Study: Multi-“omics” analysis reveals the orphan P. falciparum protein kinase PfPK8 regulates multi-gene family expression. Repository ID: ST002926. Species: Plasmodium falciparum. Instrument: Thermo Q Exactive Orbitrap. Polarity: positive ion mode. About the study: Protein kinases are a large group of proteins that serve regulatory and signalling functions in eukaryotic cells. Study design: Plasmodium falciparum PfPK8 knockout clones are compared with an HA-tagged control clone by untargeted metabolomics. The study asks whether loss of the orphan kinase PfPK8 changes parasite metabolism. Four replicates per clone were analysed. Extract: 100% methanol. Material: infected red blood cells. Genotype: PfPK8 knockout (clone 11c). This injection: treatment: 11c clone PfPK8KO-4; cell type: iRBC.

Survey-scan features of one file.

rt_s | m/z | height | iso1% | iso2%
782 | 322.187 | 1.4e5 | - | -
783 | 342.073 | 2.8e5 | - | -
783 | 100.112 | 1.8e5 | - | -
784 | 234.077 | 4.0e5 | - | -
784 | 232.118 | 3.4e5 | - | -
784 | 357.214 | 2.2e5 | - | -
784 | 358.047 | 1.6e5 | - | -
784 | 307.213 | 1.4e5 | - | -
785 | 220.634 | 3.8e5 | - | -
785 | 440.262 | 3.1e5 | - | -
785 | 434.207 | 1.7e5 | - | -
786 | 320.091 | 7.6e5 | 15 | -
786 | 230.138 | 4.7e5 | - | -
786 | 313.114 | 2.7e5 | - | -
786 | 268.069 | 1.4e5 | - | -
787 | 296.085 | 2.6e5 | - | -
787 | 666.130 | 2.2e5 | - | -
788 | 270.120 | 1.0e6 | 11 | -
788 | 441.201 | 3.1e5 | 20 | -
788 | 245.186 | 3.1e5 | - | -
788 | 348.775 | 2.7e5 | - | -
788 | 495.102 | 1.8e5 | - | -
788 | 339.753 | 1.3e5 | - | -
789 | 252.095 | 3.4e5 | - | -
789 | 324.565 | 3.2e5 | - | -
789 | 366.132 | 2.1e5 | - | -
789 | 333.064 | 1.7e5 | - | -
789 | 672.343 | 1.4e5 | 74 | -
789 | 190.071 | 1.1e5 | - | -
790 | 340.805 | 1.7e5 | - | -
790 | 308.077 | 1.5e5 | - | -
791 | 200.176 | 1.1e6 | - | -
791 | 489.267 | 7.1e5 | 21 | -
791 | 648.121 | 5.2e5 | 22 | -
791 | 257.066 | 4.6e5 | - | -
791 | 230.089 | 2.6e5 | - | -
791 | 512.283 | 1.7e5 | - | -
791 | 334.259 | 1.5e5 | - | -
791 | 540.227 | 1.4e5 | - | -
792 | 513.126 | 7.6e5 | 19 | -
792 | 472.251 | 4.4e5 | - | -
792 | 162.113 | 2.7e5 | - | -
794 | 518.246 | 3.6e5 | 26 | -
794 | 550.237 | 1.1e5 | - | -
795 | 664.116 | 8.9e5 | 31 | -
795 | 195.065 | 1.1e5 | - | -
796 | 160.133 | 2.7e5 | - | -
796 | 129.102 | 2.7e5 | - | -
796 | 322.107 | 1.5e5 | - | -
797 | 146.118 | 4.6e5 | - | -
797 | 340.303 | 3.9e5 | - | -
797 | 114.055 | 2.0e5 | - | -
797 | 371.113 | 1.4e5 | - | -
798 | 204.009 | 1.4e5 | - | -
799 | 188.035 | 3.2e5 | - | -
799 | 302.565 | 1.5e5 | - | -
799 | 285.070 | 1.3e5 | - | -
801 | 275.160 | 2.9e5 | 18 | -
802 | 255.095 | 2.7e5 | - | -
802 | 352.055 | 2.1e5 | - | -
802 | 163.075 | 1.2e5 | - | -
802 | 637.156 | 1.2e5 | - | -
802 | 123.040 | 1.2e5 | - | -
803 | 346.047 | 7.7e5 | 14 | -
803 | 446.261 | 6.5e5 | 31 | -
803 | 654.270 | 3.4e5 | 31 | -
803 | 340.203 | 2.3e5 | - | -
803 | 308.129 | 2.0e5 | - | -
803 | 474.123 | 1.8e5 | - | -
803 | 162.076 | 1.2e5 | - | -
803 | 670.243 | 1.1e5 | - | -
804 | 180.087 | 2.9e5 | - | -
804 | 227.677 | 2.4e5 | - | -
804 | 130.966 | 2.3e5 | - | -
804 | 327.142 | 2.1e5 | - | -
804 | 311.124 | 1.8e5 | - | -
804 | 362.166 | 1.7e5 | - | -
804 | 314.280 | 1.6e5 | - | -
804 | 303.068 | 1.3e5 | - | -
805 | 632.288 | 6.5e5 | 37 | 11
805 | 340.216 | 5.9e5 | - | -
805 | 223.634 | 4.3e5 | 17 | -
805 | 198.097 | 4.3e5 | - | -
805 | 308.053 | 3.2e5 | - | -
805 | 344.066 | 3.2e5 | - | -
805 | 251.164 | 3.2e5 | - | -
805 | 100.112 | 2.7e5 | - | -
805 | 490.248 | 2.7e5 | - | -
805 | 261.119 | 2.1e5 | - | -
805 | 203.053 | 2.1e5 | - | -
805 | 453.276 | 1.9e5 | - | -
805 | 90.055 | 1.4e5 | - | -
805 | 462.349 | 1.4e5 | - | -
805 | 194.084 | 1.3e5 | - | -
805 | 621.250 | 1.2e5 | - | -
805 | 260.169 | 1.1e5 | - | -
806 | 156.077 | 3.8e5 | - | -
806 | 300.203 | 2.7e5 | - | -
806 | 768.121 | 1.5e5 | 50 | -
806 | 362.076 | 1.4e5 | - | -
